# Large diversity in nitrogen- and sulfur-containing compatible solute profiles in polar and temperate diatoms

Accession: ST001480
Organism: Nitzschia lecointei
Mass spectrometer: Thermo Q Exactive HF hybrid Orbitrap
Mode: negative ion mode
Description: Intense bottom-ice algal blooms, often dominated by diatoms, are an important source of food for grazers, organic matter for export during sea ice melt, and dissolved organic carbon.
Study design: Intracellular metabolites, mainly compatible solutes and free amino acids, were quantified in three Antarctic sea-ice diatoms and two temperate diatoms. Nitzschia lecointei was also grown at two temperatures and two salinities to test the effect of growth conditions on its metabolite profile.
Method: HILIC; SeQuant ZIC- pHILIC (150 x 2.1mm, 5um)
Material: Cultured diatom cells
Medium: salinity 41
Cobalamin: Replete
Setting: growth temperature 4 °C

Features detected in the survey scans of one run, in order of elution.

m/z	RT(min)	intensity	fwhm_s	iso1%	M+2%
120.056	12.39	6.1e5	7	-	-
131.035	12.39	5.5e5	23	-	-
130.040	12.39	4.6e5	11	-	-
133.051	12.39	3.4e5	12	-	-
121.040	12.39	2.0e5	13	-	-
99.019	12.39	1.8e5	28	-	-
504.166	12.39	1.3e5	18	-	-
238.949	12.39	1.2e5	13	-	-
134.035	12.40	4.6e5	7	-	-
180.958	12.40	2.1e5	41	-	-
160.051	12.40	1.7e5	13	-	-
143.107	12.40	1.1e5	15	-	-
116.024	12.40	1.1e5	9	-	-
120.019	12.40	1.1e5	11	-	-
96.008	12.42	1.8e5	57	-	-
60.974	12.42	1.8e5	7	-	-
92.024	12.44	7.5e5	10	-	-
136.051	12.44	6.9e5	8	-	-
68.013	12.44	6.6e5	8	-	-
148.051	12.44	6.5e5	8	-	-
65.013	12.44	6.3e5	7	-	-
163.062	12.44	5.1e5	8	-	-
171.067	12.44	4.8e5	8	-	-
123.055	12.44	4.6e5	10	-	-
115.003	12.44	3.8e5	15	-	-
107.043	12.44	3.5e5	12	-	-
162.066	12.44	3.3e5	13	-	-
186.078	12.44	3.3e5	12	-	-
138.066	12.44	3.1e5	9	-	-
149.046	12.44	2.1e5	10	-	-
96.056	12.44	1.7e5	9	-	-
173.083	12.44	1.6e5	7	-	-
146.072	12.44	1.5e5	11	-	-
161.045	12.44	1.4e5	17	-	-
137.035	12.44	9.7e4	11	-	-
89.023	12.45	1.5e5	23	-	-
244.142	12.47	5.6e5	13	-	-
320.140	12.47	2.8e5	10	-	-
148.961	12.48	2.0e5	31	-	-
100.039	12.48	1.2e5	11	-	-
96.969	12.52	6.3e5	4	-	-
121.043	12.52	4.6e5	8	-	-
134.960	12.52	1.4e5	15	-	-
283.061	12.52	1.3e5	9	-	-
339.905	12.53	1.0e5	10	-	-
146.072	12.55	1.3e5	7	-	-
145.051	12.56	7.4e5	5	-	-
92.024	12.56	7.0e5	4	-	-
68.013	12.56	6.6e5	4	-	-
136.051	12.56	6.1e5	4	-	-
120.056	12.56	4.8e5	6	-	-
98.024	12.56	4.6e5	115	-	-
503.162	12.56	4.5e5	30	-	-
82.040	12.56	4.2e5	9	-	-
81.045	12.56	3.9e5	6	-	-
95.024	12.56	3.7e5	12	-	-
150.066	12.56	3.6e5	7	-	-
111.055	12.56	3.5e5	15	-	-
110.035	12.56	3.4e5	13	-	-
157.051	12.56	3.4e5	7	-	-
86.024	12.56	3.4e5	5	-	-
124.051	12.56	3.3e5	4	-	-
108.019	12.56	2.8e5	5	-	-
97.040	12.56	2.7e5	4	-	-
138.066	12.56	2.5e5	11	-	-
114.019	12.56	2.1e5	13	-	-
99.019	12.56	2.1e5	12	-	-
189.078	12.56	2.1e5	26	-	-
144.056	12.56	2.0e5	6	-	-
125.035	12.56	1.9e5	26	-	-
177.078	12.56	1.8e5	8	-	-
121.040	12.56	1.7e5	15	-	-
173.046	12.56	1.4e5	6	-	-
200.986	12.58	4.8e5	12	-	-
60.869	12.60	6.3e5	15	-	-
61.017	12.61	4.8e5	8	-	-
112.998	12.61	1.3e5	14	-	-
333.060	12.64	4.9e5	11	-	-
140.965	12.64	2.1e5	42	-	-
341.110	12.66	9.4e4	6	-	-
116.927	12.69	6.9e5	69	-	-
261.060	12.69	4.0e5	11	-	-
274.152	12.69	3.2e5	15	-	-
132.983	12.69	2.4e5	53	-	-
75.993	12.69	1.8e5	90	-	-
87.019	12.69	1.4e5	7	-	-
114.935	12.71	2.0e5	15	-	-
117.928	12.72	1.3e5	14	-	-
134.046	12.74	6.7e5	13	-	-
146.024	12.74	1.2e5	7	-	-
243.049	12.76	3.2e5	12	-	-
147.067	12.76	2.4e5	10	-	-
242.053	12.76	1.6e5	12	-	-
260.063	12.76	1.5e5	11	-	-
283.637	12.76	1.0e5	6	-	-
259.023	12.77	2.9e5	23	-	-
60.979	12.77	2.7e5	28	-	-
194.905	12.77	2.6e5	46	-	-
61.003	12.79	5.2e5	7	-	-
282.041	12.80	3.4e5	12	-	-
61.017	12.82	5.9e5	11	-	-
97.040	12.83	1.4e5	13	-	-
125.035	12.83	1.3e5	6	-	-
156.943	12.83	1.1e5	7	-	-
453.120	12.87	1.5e5	9	-	-
85.028	12.87	9.8e4	8	-	-
132.029	12.88	5.8e5	13	-	-
665.216	12.88	2.3e5	27	-	-
437.115	12.88	2.3e5	11	-	-
168.981	12.88	2.2e5	9	-	-
84.008	12.88	1.7e5	21	-	-
533.083	12.88	1.5e5	8	-	-
88.039	12.88	1.4e5	16	-	-
202.073	12.88	8.9e4	7	-	-
137.035	12.88	8.2e4	8	-	-
175.035	12.90	5.8e5	11	-	-
451.123	12.90	4.1e5	8	-	-
437.129	12.90	3.1e5	8	-	-
60.869	12.93	6.4e5	6	-	-
241.012	12.93	3.0e5	9	-	-
114.935	12.93	2.0e5	7	-	-
90.009	12.95	9.9e4	15	-	-
324.129	12.98	1.6e5	6	-	-
64.000	12.99	1.4e5	13	-	-
179.056	12.99	1.3e5	17	-	-
296.056	13.01	1.6e5	7	-	-
324.117	13.01	1.0e5	7	-	-
61.027	13.02	2.3e5	6	-	-
143.107	13.02	1.1e5	10	-	-
214.081	13.04	2.4e5	21	-	-
87.019	13.04	1.2e5	15	-	-
146.024	13.04	1.1e5	9	-	-
400.115	13.05	3.1e5	9	-	-
61.010	13.05	1.3e5	5	-	-
61.005	13.07	6.7e5	7	-	-
121.051	13.07	6.6e5	6	-	-
194.927	13.07	6.6e5	8	-	-
105.045	13.07	6.3e5	20	-	-
130.040	13.07	6.1e5	6	-	-
134.035	13.07	5.3e5	6	-	-
157.051	13.07	5.1e5	6	-	-
122.035	13.07	4.1e5	6	-	-
133.051	13.07	3.9e5	17	-	-
171.067	13.07	3.8e5	9	-	-
186.078	13.07	3.4e5	6	-	-
147.067	13.07	3.0e5	18	-	-
107.024	13.07	3.0e5	9	-	-
162.067	13.07	3.0e5	7	-	-
149.046	13.07	2.7e5	6	-	-
133.040	13.07	2.3e5	5	-	-
216.909	13.07	2.0e5	9	-	-
116.024	13.07	1.8e5	6	-	-
136.051	13.08	4.9e5	9	-	-
163.062	13.08	4.5e5	6	-	-
174.937	13.08	3.4e5	7	-	-
121.040	13.08	1.9e5	20	-	-
274.161	13.08	1.8e5	14	-	-
206.163	13.08	8.9e4	8	-	-
68.013	13.10	7.0e5	5	-	-
92.024	13.10	5.8e5	6	-	-
148.051	13.10	5.2e5	7	-	-
82.029	13.10	5.1e5	6	-	-
150.066	13.10	4.3e5	7	-	-
95.024	13.10	4.0e5	5	-	-
123.055	13.10	3.8e5	8	-	-
66.009	13.10	3.7e5	6	-	-
111.055	13.10	3.2e5	6	-	-
99.019	13.10	3.2e5	7	-	-
124.051	13.10	3.0e5	8	-	-
65.997	13.10	2.8e5	5	-	-
74.024	13.10	2.5e5	65	-	-
108.019	13.10	2.4e5	6	-	-
111.019	13.10	2.2e5	13	-	-
189.040	13.10	2.1e5	21	-	-
96.008	13.10	2.1e5	17	-	-
152.917	13.10	2.0e5	9	-	-
138.066	13.10	2.0e5	6	-	-
189.078	13.10	1.5e5	5	-	-
137.035	13.10	1.5e5	7	-	-
97.040	13.10	1.5e5	7	-	-
157.012	13.13	1.1e5	9	-	-
149.008	13.14	4.4e5	16	-	-
60.869	13.16	5.1e5	6	-	-
288.131	13.16	2.3e5	8	-	-
61.017	13.17	4.6e5	6	-	-
323.145	13.19	6.3e5	14	-	-
339.110	13.19	2.4e5	14	-	-
259.142	13.20	6.4e5	12	-	-
323.133	13.20	5.6e5	13	24	27
227.457	13.20	2.1e5	58	-	-
197.140	13.20	1.5e5	6	-	-
201.644	13.20	1.4e5	10	-	-
100.985	13.20	1.3e5	12	-	-
284.137	13.22	1.5e5	7	-	-
702.305	13.22	1.1e5	8	-	-
201.640	13.22	9.0e4	12	-	-
115.003	13.22	8.8e4	4	-	-
61.027	13.25	3.0e5	52	-	-
198.078	13.25	2.1e5	9	-	-
283.153	13.25	1.6e5	11	-	-
202.073	13.25	1.3e5	9	-	-
142.981	13.25	1.3e5	6	-	-
701.302	13.26	4.0e5	13	-	-
324.149	13.26	8.6e4	4	-	-
191.019	13.27	1.9e5	20	-	-
139.973	13.27	1.2e5	4	-	-
131.035	13.29	7.0e5	4	-	-
118.040	13.29	6.0e5	4	-	-
134.035	13.29	5.5e5	7	-	-
164.046	13.29	1.5e5	6	-	-
138.066	13.29	1.4e5	9	-	-
142.972	13.30	5.1e5	9	-	-
97.979	13.30	2.9e5	11	-	-
138.970	13.30	2.6e5	10	-	-
223.025	13.30	2.0e5	7	-	-
61.004	13.32	2.0e5	5	-	-
112.998	13.32	1.6e5	26	-	-
166.054	13.33	1.4e5	8	-	-
60.980	13.35	2.5e5	6	-	-
138.937	13.37	2.1e5	6	-	-
60.869	13.38	6.8e5	14	-	-
429.222	13.38	1.8e5	8	-	-
96.713	13.40	7.5e5	5	-	-
60.957	13.40	3.2e5	30	-	-
61.005	13.41	2.5e5	6	-	-
97.029	13.44	6.4e5	16	-	-
227.457	13.46	5.6e5	17	-	-
232.874	13.46	4.9e5	23	-	-
61.017	13.46	4.6e5	6	-	-
61.027	13.46	4.1e5	29	-	-
332.838	13.46	3.1e5	9	-	-
218.905	13.47	4.4e5	19	-	-
198.919	13.49	6.6e5	10	-	-
81.952	13.49	6.6e5	14	-	-
198.927	13.49	6.2e5	14	-	-
95.951	13.49	6.1e5	18	-	-
390.863	13.49	3.8e5	6	-	-
60.869	13.53	5.8e5	10	-	-
96.888	13.53	5.5e5	14	-	-
227.461	13.53	5.0e5	14	-	-
96.983	13.53	4.3e5	10	-	-
97.049	13.53	3.6e5	8	-	-
217.897	13.53	2.6e5	6	-	-
178.912	13.55	4.0e5	16	-	-
137.940	13.58	3.5e5	15	-	-
236.884	13.60	4.4e5	25	-	-
60.947	13.63	4.7e5	27	-	-
581.050	13.63	3.9e5	8	-	-
213.073	13.63	2.4e5	5	-	-
88.003	13.63	2.4e5	13	-	-
61.115	13.64	7.2e5	49	-	-
214.081	13.66	2.2e5	7	-	-
152.917	13.67	6.6e5	22	-	-
254.894	13.67	3.3e5	10	-	-
60.869	13.71	6.4e5	11	-	-
337.907	13.71	2.3e5	54	-	-
60.978	13.72	3.0e5	26	-	-
135.944	13.72	1.6e5	6	-	-
87.019	13.72	1.2e5	12	-	-
60.957	13.74	3.4e5	26	-	-
275.089	13.74	3.1e5	10	-	-
259.840	13.74	1.7e5	4	-	-
123.901	13.74	1.7e5	9	-	-
96.713	13.75	3.1e5	5	-	-
196.885	13.75	2.7e5	10	-	-
255.233	13.77	3.0e5	53	-	-
118.997	13.80	1.4e5	6	-	-
93.033	13.81	2.5e5	33	-	-
133.040	13.81	2.4e5	7	-	-
216.089	13.81	1.9e5	8	-	-
120.056	13.83	5.9e5	12	-	-
165.040	13.83	5.7e5	33	-	-
121.051	13.83	5.5e5	10	-	-
171.067	13.83	4.8e5	8	-	-
186.078	13.83	3.3e5	13	-	-
198.078	13.83	2.6e5	9	-	-
144.056	13.83	2.4e5	12	-	-
189.078	13.83	2.3e5	14	-	-
72.008	13.83	2.0e5	8	-	-
137.035	13.83	1.8e5	12	-	-
114.935	13.83	1.8e5	15	-	-
190.073	13.83	1.6e5	7	-	-
72.992	13.83	1.2e5	15	-	-
89.013	13.83	1.2e5	8	-	-
148.051	13.85	7.2e5	7	-	-
92.024	13.85	6.9e5	7	-	-
105.045	13.85	6.3e5	10	-	-
122.035	13.85	6.2e5	9	-	-
82.029	13.85	5.9e5	9	-	-
131.035	13.85	5.8e5	9	-	-
134.035	13.85	5.5e5	8	-	-
150.066	13.85	5.4e5	7	-	-
163.062	13.85	5.4e5	8	-	-
130.040	13.85	5.3e5	8	-	-
82.040	13.85	4.8e5	17	-	-
123.055	13.85	4.8e5	7	-	-
157.051	13.85	4.8e5	8	-	-
118.040	13.85	4.5e5	18	-	-
133.051	13.85	4.2e5	9	-	-
95.024	13.85	4.1e5	7	-	-
107.024	13.85	4.1e5	8	-	-
159.067	13.85	4.0e5	11	-	-
175.062	13.85	3.7e5	8	-	-
110.035	13.85	3.5e5	7	-	-
162.067	13.85	3.4e5	10	-	-
124.051	13.85	3.4e5	12	-	-
111.055	13.85	3.1e5	8	-	-
161.046	13.85	3.1e5	11	-	-
108.019	13.85	3.1e5	13	-	-
90.009	13.85	3.0e5	11	-	-
261.073	13.85	2.7e5	12	-	-
147.067	13.85	2.5e5	10	-	-
172.062	13.85	2.5e5	9	-	-
119.024	13.85	2.4e5	8	-	-
177.078	13.85	2.2e5	10	-	-
160.051	13.85	2.0e5	13	-	-
116.024	13.85	2.0e5	11	-	-
187.062	13.85	2.0e5	8	-	-
96.056	13.85	2.0e5	7	-	-
97.040	13.85	1.9e5	11	-	-
225.089	13.85	1.9e5	8	-	-
114.019	13.85	1.9e5	14	-	-
108.056	13.85	1.8e5	10	-	-
149.046	13.85	1.7e5	7	-	-
66.009	13.86	5.2e5	8	-	-
65.997	13.86	3.8e5	10	-	-
67.029	13.86	2.6e5	7	-	-
99.019	13.86	2.5e5	22	-	-
138.066	13.86	2.5e5	13	-	-
288.987	13.86	2.4e5	6	-	-
93.008	13.86	2.2e5	8	-	-
76.003	13.86	1.9e5	9	-	-
141.001	13.86	1.6e5	14	-	-
84.008	13.86	1.5e5	15	-	-
165.078	13.86	1.5e5	7	-	-
111.019	13.86	1.5e5	9	-	-
113.035	13.86	1.4e5	9	-	-
112.998	13.86	1.4e5	8	-	-
100.039	13.86	1.3e5	14	-	-
185.083	13.86	1.1e5	9	-	-
121.040	13.89	2.6e5	16	-	-
173.083	13.89	2.1e5	9	-	-
146.072	13.89	1.8e5	9	-	-
146.035	13.89	1.7e5	7	-	-
134.071	13.89	1.6e5	9	-	-
164.046	13.89	1.1e5	8	-	-
85.028	13.89	1.1e5	8	-	-
88.039	13.89	1.1e5	8	-	-
209.030	13.91	3.9e5	27	-	-
61.027	13.91	2.8e5	8	-	-
149.008	13.91	1.9e5	26	-	-
60.983	13.92	7.4e5	7	-	-
259.023	13.92	2.3e5	31	-	-
60.980	13.92	2.2e5	10	-	-
173.046	13.92	1.5e5	12	-	-
214.987	13.92	1.3e5	8	-	-
61.017	13.94	4.8e5	7	-	-
126.988	13.94	3.1e5	13	-	-
231.000	13.94	2.6e5	10	-	-
294.994	13.94	2.5e5	12	-	-
128.967	13.94	2.3e5	26	-	-
133.013	13.94	1.8e5	33	-	-
89.990	13.94	1.1e5	14	-	-
314.865	13.97	5.6e5	6	-	-
61.003	13.97	3.3e5	6	-	-
103.998	14.02	1.1e5	7	-	-
310.855	14.03	1.3e5	18	-	-
60.869	14.05	6.0e5	38	-	-
64.000	14.05	1.6e5	29	-	-
80.916	14.05	1.2e5	8	-	-
129.018	14.06	2.6e5	16	-	-
611.146	14.06	1.7e5	14	-	-
87.019	14.06	1.2e5	11	-	-
173.009	14.08	4.8e5	15	-	-
312.856	14.08	1.7e5	14	-	-
85.028	14.10	1.6e5	15	-	-
97.040	14.11	2.1e5	17	-	-
149.046	14.11	1.5e5	14	-	-
554.124	14.13	2.5e5	11	-	-
227.461	14.13	1.7e5	32	-	-
234.872	14.13	1.4e5	25	-	-
89.023	14.13	1.2e5	7	-	-
124.051	14.14	2.7e5	7	-	-
60.979	14.14	2.4e5	9	-	-
189.040	14.14	2.2e5	11	-	-
143.107	14.14	1.2e5	14	-	-
112.998	14.16	1.4e5	10	-	-
103.998	14.16	1.1e5	8	-	-
309.856	14.17	1.2e5	21	-	-
306.857	14.17	1.0e5	14	-	-
146.072	14.17	1.0e5	13	-	-
91.021	14.17	9.9e4	6	-	-
90.009	14.19	3.9e5	13	-	-
189.078	14.19	2.6e5	13	-	-
93.008	14.19	1.9e5	9	-	-
161.046	14.19	1.1e5	13	-	-
136.939	14.21	4.4e5	47	-	-
141.001	14.22	1.7e5	16	-	-
116.933	14.22	1.0e5	10	-	-
60.974	14.24	1.5e5	8	-	-
